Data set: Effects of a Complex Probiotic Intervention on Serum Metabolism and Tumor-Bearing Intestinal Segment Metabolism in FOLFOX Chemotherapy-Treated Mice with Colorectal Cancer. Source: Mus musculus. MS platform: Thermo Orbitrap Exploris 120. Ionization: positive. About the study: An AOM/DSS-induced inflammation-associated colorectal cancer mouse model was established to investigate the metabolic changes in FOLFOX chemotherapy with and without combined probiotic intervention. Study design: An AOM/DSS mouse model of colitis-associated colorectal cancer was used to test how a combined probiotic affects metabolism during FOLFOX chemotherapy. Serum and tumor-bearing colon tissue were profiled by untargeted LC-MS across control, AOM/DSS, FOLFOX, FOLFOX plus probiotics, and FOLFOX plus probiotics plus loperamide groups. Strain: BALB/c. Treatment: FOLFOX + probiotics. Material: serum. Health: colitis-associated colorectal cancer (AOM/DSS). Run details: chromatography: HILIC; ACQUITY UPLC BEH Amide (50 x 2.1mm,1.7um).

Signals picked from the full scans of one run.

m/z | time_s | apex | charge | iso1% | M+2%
233.063 | 155 | 9.6e4 | - | - | -
309.042 | 155 | 7.8e4 | - | - | -
142.976 | 155 | 4.8e4 | - | - | -
345.087 | 156 | 1.3e6 | 1 | 22 | -
369.112 | 156 | 5.4e5 | 1 | 19 | -
264.054 | 156 | 4.1e5 | 1 | 17 | -
103.054 | 156 | 3.5e5 | 1 | 12 | -
148.114 | 156 | 3.1e5 | - | - | -
248.077 | 156 | 2.6e5 | - | - | -
282.027 | 156 | 2.6e5 | - | - | -
149.060 | 156 | 2.3e5 | - | - | -
518.214 | 156 | 2.2e5 | - | - | -
131.049 | 156 | 1.9e5 | - | - | -
245.060 | 156 | 1.8e5 | - | - | -
210.050 | 156 | 1.5e5 | - | - | -
540.196 | 156 | 1.2e5 | - | - | -
286.036 | 156 | 1.1e5 | - | - | -
167.083 | 156 | 8.7e4 | - | - | -
289.011 | 156 | 8.4e4 | - | - | -
147.118 | 156 | 7.3e4 | - | - | -
266.088 | 156 | 5.8e4 | - | - | -
171.113 | 156 | 4.3e4 | - | - | -
549.176 | 157 | 1.8e5 | - | - | -
546.283 | 157 | 9.9e4 | - | - | -
174.160 | 157 | 7.9e4 | - | - | -
113.163 | 157 | 5.6e4 | - | - | -
243.183 | 157 | 2.3e6 | - | - | -
270.202 | 157 | 2.3e6 | 1 | 12 | -
105.104 | 157 | 8.2e5 | 1 | 7 | -
245.180 | 157 | 7.1e5 | 1 | 9 | -
207.207 | 157 | 4.9e5 | - | - | -
384.097 | 157 | 5.3e4 | - | - | -
536.166 | 157 | 5.1e4 | - | - | -
483.251 | 157 | 5.1e4 | - | - | -
249.061 | 157 | 5.0e4 | - | - | -
716.551 | 157 | 4.9e4 | - | - | -
624.237 | 157 | 4.5e4 | - | - | -
759.223 | 157 | 4.4e4 | - | - | -
625.237 | 157 | 4.2e4 | - | - | -
205.097 | 158 | 2.5e6 | 1 | 14 | -
132.106 | 158 | 3.5e5 | - | - | -
335.128 | 158 | 3.1e5 | 1 | 19 | -
146.060 | 158 | 1.6e5 | - | - | -
658.510 | 158 | 1.5e5 | 1 | 35 | -
358.036 | 158 | 1.5e5 | - | - | -
170.060 | 158 | 1.5e5 | - | - | -
148.133 | 158 | 9.7e4 | - | - | -
484.228 | 158 | 9.6e4 | - | - | -
515.191 | 158 | 8.7e4 | - | - | -
353.100 | 158 | 7.3e4 | - | - | -
512.416 | 158 | 7.2e4 | - | - | -
450.244 | 158 | 6.8e4 | - | - | -
160.097 | 158 | 6.3e4 | - | - | -
746.563 | 158 | 5.8e4 | - | - | -
570.283 | 158 | 4.6e4 | - | - | -
155.010 | 159 | 5.9e5 | - | - | -
198.974 | 159 | 3.8e5 | - | - | -
248.043 | 159 | 2.8e5 | - | - | -
342.170 | 159 | 2.0e5 | - | - | -
345.188 | 159 | 1.7e5 | - | - | -
134.106 | 159 | 1.6e5 | - | - | -
214.948 | 159 | 1.6e5 | - | - | -
250.038 | 159 | 1.3e5 | - | - | -
232.103 | 159 | 1.2e5 | - | - | -
255.119 | 159 | 1.1e5 | - | - | -
251.061 | 159 | 9.7e4 | - | - | -
319.153 | 159 | 6.3e4 | - | - | -
230.922 | 159 | 5.9e4 | - | - | -
253.057 | 159 | 5.9e4 | - | - | -
348.206 | 159 | 5.6e4 | - | - | -
236.124 | 159 | 5.2e4 | - | - | -
644.495 | 159 | 5.1e4 | - | - | -
167.048 | 159 | 2.3e5 | - | - | -
458.348 | 159 | 1.0e5 | - | - | -
258.074 | 159 | 9.7e4 | - | - | -
233.089 | 159 | 8.8e4 | - | - | -
389.159 | 159 | 7.1e4 | - | - | -
169.170 | 159 | 5.9e4 | - | - | -
321.112 | 159 | 5.8e4 | - | - | -
392.246 | 159 | 5.0e4 | - | - | -
293.078 | 159 | 4.3e4 | - | - | -
500.277 | 159 | 4.1e4 | - | - | -
273.121 | 160 | 2.3e6 | - | - | -
230.242 | 160 | 1.5e6 | 1 | 11 | -
244.222 | 160 | 1.3e6 | 1 | 9 | -
242.100 | 160 | 6.6e5 | 1 | 9 | -
104.113 | 160 | 6.3e5 | - | - | -
216.054 | 160 | 5.4e5 | - | - | -
202.107 | 160 | 4.4e5 | - | - | -
104.135 | 160 | 2.7e5 | - | - | -
247.202 | 160 | 2.6e5 | - | - | -
222.183 | 160 | 2.5e5 | - | - | -
184.097 | 160 | 2.2e5 | - | - | -
200.077 | 160 | 2.1e5 | - | - | -
282.178 | 160 | 2.0e5 | - | - | -
331.203 | 160 | 1.6e5 | - | - | -
275.119 | 160 | 1.5e5 | - | - | -
234.027 | 160 | 1.2e5 | - | - | -
299.091 | 160 | 8.7e4 | - | - | -
126.136 | 160 | 8.7e4 | - | - | -
